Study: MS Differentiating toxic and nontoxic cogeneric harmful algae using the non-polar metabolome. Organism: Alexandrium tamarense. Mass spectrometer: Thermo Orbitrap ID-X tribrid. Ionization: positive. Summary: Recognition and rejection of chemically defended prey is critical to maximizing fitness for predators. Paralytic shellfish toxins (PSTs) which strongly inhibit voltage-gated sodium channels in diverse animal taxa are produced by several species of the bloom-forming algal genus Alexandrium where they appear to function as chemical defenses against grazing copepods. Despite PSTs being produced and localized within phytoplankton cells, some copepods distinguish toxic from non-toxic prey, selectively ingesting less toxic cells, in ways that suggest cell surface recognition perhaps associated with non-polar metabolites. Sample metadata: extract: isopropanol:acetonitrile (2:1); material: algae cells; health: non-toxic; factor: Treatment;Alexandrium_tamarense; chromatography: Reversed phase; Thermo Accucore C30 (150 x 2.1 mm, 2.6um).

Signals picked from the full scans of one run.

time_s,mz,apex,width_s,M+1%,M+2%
249,725.454,3.9e5,4,48,16
249,780.562,3.0e6,3,47,12
249,838.571,9.3e5,4,49,-
249,990.534,4.5e5,4,53,20
250,635.465,1.8e6,7,48,8
250,658.541,1.1e6,8,41,10
250,778.547,1.0e6,4,58,-
250,978.668,6.1e5,4,61,21
251,800.529,1.8e6,4,48,16
251,891.563,1.3e6,4,54,20
251,936.621,8.7e5,4,66,17
251,602.514,5.4e5,6,43,-
251,764.523,4.8e5,4,46,-
251,790.539,2.3e6,5,45,10
251,714.588,4.3e5,9,-,-
252,930.646,1.0e6,4,76,26
252,413.266,4.8e5,13,-,-
252,700.551,3.6e5,5,-,-
252,425.447,3.2e6,5,31,4
252,826.619,2.2e6,4,63,19
252,512.551,1.5e6,4,30,7
252,1000.724,1.1e6,4,74,21
252,958.677,1.1e6,4,65,22
252,526.567,8.7e5,4,33,-
252,1014.739,7.6e5,4,56,18
252,628.494,6.8e5,5,36,-
252,935.601,4.7e5,4,57,15
253,788.565,1.1e6,4,44,-
254,764.544,1.6e6,6,49,9
254,748.573,3.9e5,4,43,-
255,786.624,1.7e6,5,54,16
256,609.449,5.6e5,6,51,-
256,802.619,1.3e6,4,42,-
256,518.478,1.3e6,4,25,-
256,405.213,8.1e5,30,-,-
256,437.345,4.1e5,20,-,-
257,604.494,2.5e6,4,41,7
257,663.499,2.4e6,4,48,11
257,707.536,1.9e6,6,45,-
257,701.454,1.3e6,5,50,12
257,335.258,1.3e6,4,26,-
257,645.488,7.7e5,3,51,-
257,924.692,5.9e5,4,49,-
257,591.498,5.7e5,4,48,-
257,632.525,4.0e5,6,33,-
257,798.609,2.0e6,4,50,-
257,1438.024,8.0e5,3,105,51
257,651.567,5.0e5,6,-,-
257,724.532,3.7e5,4,42,29
258,1347.971,2.5e6,5,100,43
258,690.507,1.3e6,4,36,10
258,753.468,5.6e5,5,54,-
258,750.603,5.5e5,4,42,21
258,764.619,4.4e5,6,55,-
258,794.651,4.1e5,5,80,-
258,722.572,3.7e5,6,55,-
258,768.635,9.9e5,4,43,-
259,970.682,8.1e5,4,70,24
259,810.573,6.6e5,4,54,15
259,827.599,4.2e5,4,58,-
260,716.523,1.9e6,6,43,8
260,694.505,6.5e5,4,-,-
260,668.619,1.7e6,4,38,11
260,716.487,3.7e5,3,41,-
262,828.635,3.3e6,5,52,15
262,837.553,1.1e6,4,45,-
262,778.619,4.7e5,6,49,-
263,478.389,1.3e6,23,36,-
263,718.541,7.9e5,4,57,-
263,677.583,7.7e5,5,37,-
263,786.603,4.3e5,5,60,-
263,757.552,2.6e6,6,50,-
263,1448.003,2.3e6,4,89,50
263,1443.047,4.7e5,3,96,58
264,751.470,1.7e6,7,54,21
264,385.274,1.7e6,4,26,-
264,935.553,1.3e6,6,52,15
264,695.503,1.0e6,3,39,11
264,800.619,9.3e5,4,44,-
264,803.483,6.1e5,6,61,-
264,715.566,2.5e6,4,41,9
264,713.514,1.9e6,4,50,10
264,698.539,1.3e6,6,46,-
264,371.316,1.1e6,15,27,-
264,814.635,7.5e5,4,55,-
264,338.342,3.9e5,10,-,-
265,894.682,2.5e6,4,54,22
265,391.284,2.5e6,46,23,-
265,1297.956,2.0e6,5,65,36
265,608.525,2.0e6,6,-,-
265,545.456,1.6e6,6,-,-
265,774.548,4.1e5,5,-,-
265,563.467,1.9e6,6,40,-
265,932.661,1.7e6,4,70,24
265,965.600,1.3e6,5,72,23
265,1002.739,1.1e6,4,75,22
265,592.650,9.7e5,4,48,-
265,960.692,7.8e5,4,58,24
265,1325.003,7.8e5,6,102,41
265,677.619,6.9e5,4,30,-
265,1016.755,6.0e5,4,73,36
265,691.635,5.7e5,4,-,-
265,335.258,5.0e5,6,37,-
265,1304.024,4.1e5,4,40,-
267,569.435,2.4e6,5,51,9
267,761.677,1.3e6,6,59,14
267,635.572,7.0e5,5,47,-
267,656.540,5.9e5,4,36,-
267,670.556,3.8e5,4,60,-
267,609.528,7.3e5,6,20,-
267,1303.021,4.5e5,4,-,-
267,540.535,4.1e5,6,49,-
268,766.559,3.5e6,4,43,10
268,1147.909,3.0e6,4,70,27
268,494.566,1.5e6,4,34,-
268,1180.021,7.2e5,4,83,-
268,848.624,6.1e5,3,62,-
268,546.460,5.8e5,6,-,-
268,577.519,5.6e5,4,40,-
268,774.573,4.9e5,3,49,-
268,920.697,4.9e5,4,52,-
268,749.533,4.4e5,4,-,-
268,756.562,3.8e5,3,-,-
268,369.352,1.3e6,7,-,-
268,1174.956,1.2e6,5,76,25
268,733.645,9.3e5,5,54,14
268,802.610,7.6e5,7,-,-
268,607.504,5.8e5,3,21,-
268,601.423,5.6e5,6,49,-
268,905.542,5.5e5,4,45,-
268,706.541,5.1e5,4,65,-
269,771.573,2.2e6,4,42,23
269,1567.116,7.4e5,4,121,48
269,691.562,5.5e5,4,36,-
269,1099.718,4.6e5,4,-,-
269,941.527,4.2e5,4,89,-
269,1365.055,6.8e5,4,98,54
269,819.513,6.5e5,3,44,-
269,1202.003,4.7e5,4,89,-
270,801.607,3.1e6,6,-,-
270,656.525,1.9e6,4,37,20
270,606.509,1.8e6,3,34,-
270,851.564,7.7e5,3,72,-
270,611.465,7.5e5,3,41,-
270,873.607,4.0e5,4,-,-
270,846.609,1.4e6,4,61,-
270,1224.971,1.4e6,3,62,47
270,574.510,1.3e6,6,14,-
270,1197.924,6.9e5,3,80,-
270,618.509,6.9e5,4,-,-
270,1099.674,5.9e5,5,100,-
270,896.640,4.9e5,6,49,-
270,907.558,4.5e5,3,-,-
270,678.509,4.2e5,4,-,-
271,668.525,1.3e6,4,43,-
271,657.520,9.5e5,3,40,-
271,587.467,5.8e5,5,33,-
271,1009.626,4.9e5,5,-,-
271,687.496,3.9e5,4,-,-
272,1221.924,2.2e6,4,80,35
272,651.439,1.9e6,6,52,11
272,569.456,8.2e5,4,34,-
272,173.449,6.3e5,11,-,-
272,872.603,6.2e5,6,-,-
272,725.518,9.5e5,4,35,-
272,1463.092,6.4e5,3,83,70
273,285.242,3.7e6,5,20,-
273,850.617,3.5e6,4,70,18
273,595.472,3.0e6,4,35,9
273,682.541,2.3e6,5,56,13
273,750.586,1.5e6,4,42,-
273,1243.988,5.8e5,4,65,-
273,313.274,4.7e5,7,-,-
273,1242.985,4.6e5,4,-,-
273,848.588,1.1e6,3,45,-
273,660.547,9.7e5,7,-,-
273,311.237,5.6e5,4,-,-
273,1363.060,5.5e5,4,97,-
273,674.516,4.4e5,6,-,-
274,1073.308,7.3e5,3,81,40
274,173.448,6.6e5,5,-,-
274,1072.307,6.0e5,4,-,-
274,660.577,5.8e5,4,38,-
274,714.603,3.8e5,6,-,-
275,511.556,1.2e6,6,-,-
275,703.452,5.2e5,6,-,-
275,921.574,4.6e5,5,59,-
275,1036.927,3.9e5,3,80,-
275,847.895,5.8e5,4,68,-
276,1364.008,5.3e5,3,81,39
276,756.598,5.2e5,4,48,-
276,469.509,5.1e5,6,32,-
276,717.651,1.3e6,4,54,13
276,610.184,1.1e6,4,40,33
277,774.609,1.3e6,5,60,17
278,780.635,1.8e6,4,46,12
278,644.525,4.8e5,4,42,-
278,525.572,4.2e5,6,-,-
278,1273.956,4.0e5,4,96,40
278,754.619,2.7e6,5,53,12
